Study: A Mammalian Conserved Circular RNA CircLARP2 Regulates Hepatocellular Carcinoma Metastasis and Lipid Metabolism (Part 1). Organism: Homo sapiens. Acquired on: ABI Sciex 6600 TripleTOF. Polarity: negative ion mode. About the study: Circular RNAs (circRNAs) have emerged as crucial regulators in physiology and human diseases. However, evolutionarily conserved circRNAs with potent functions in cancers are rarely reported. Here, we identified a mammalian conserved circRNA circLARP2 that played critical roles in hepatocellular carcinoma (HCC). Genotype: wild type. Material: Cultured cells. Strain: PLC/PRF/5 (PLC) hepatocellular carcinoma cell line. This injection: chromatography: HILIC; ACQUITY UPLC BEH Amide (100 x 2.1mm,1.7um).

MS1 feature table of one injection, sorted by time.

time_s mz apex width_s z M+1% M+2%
522 1601.0666 1.2e5 7 - - -
523 759.5684 1.3e6 8 1 52 13
523 732.5216 7.0e5 17 1 31 -
523 918.5512 6.6e5 11 1 53 31
523 648.4994 3.8e5 7 1 38 -
523 834.5688 3.0e5 10 1 75 -
523 806.5579 2.1e5 11 1 42 -
523 986.5386 2.0e5 8 1 55 -
523 1454.0335 1.3e5 4 1 86 -
524 598.5071 3.7e5 7 - - -
524 1492.0598 3.0e5 10 1 77 -
524 782.5367 2.9e5 13 1 62 -
524 699.5472 2.8e5 8 - - -
524 846.5326 1.8e5 10 - - -
524 935.5680 1.6e5 6 1 59 -
524 634.4111 1.6e5 8 - - -
524 552.5017 1.4e5 6 - - -
524 659.5159 1.1e5 7 - - -
524 645.4998 1.1e5 8 - - -
525 664.4217 5.7e5 7 1 34 -
525 694.4323 3.5e5 8 1 50 -
525 792.5171 2.9e5 11 1 57 -
525 960.4767 1.9e5 9 - - -
525 1577.0703 1.4e5 10 1 86 -
525 622.3751 1.1e5 6 - - -
526 771.5208 6.3e5 11 - - -
526 831.5538 6.2e5 7 1 70 -
526 1480.0638 4.3e5 7 1 120 -
526 752.5009 3.5e5 7 1 30 37
526 1518.0768 3.3e5 15 1 114 77
526 721.5050 3.2e5 7 - - -
526 540.4652 2.6e5 7 - - -
526 1607.1131 1.4e5 11 - - -
526 966.4940 1.3e5 11 - - -
526 876.5093 1.2e5 13 - - -
526 1561.0539 1.2e5 19 - - -
527 876.5778 6.6e5 15 1 56 53
527 898.5068 4.9e5 11 1 31 -
527 892.4899 2.7e5 12 1 46 -
527 1568.0916 2.4e5 7 1 95 65
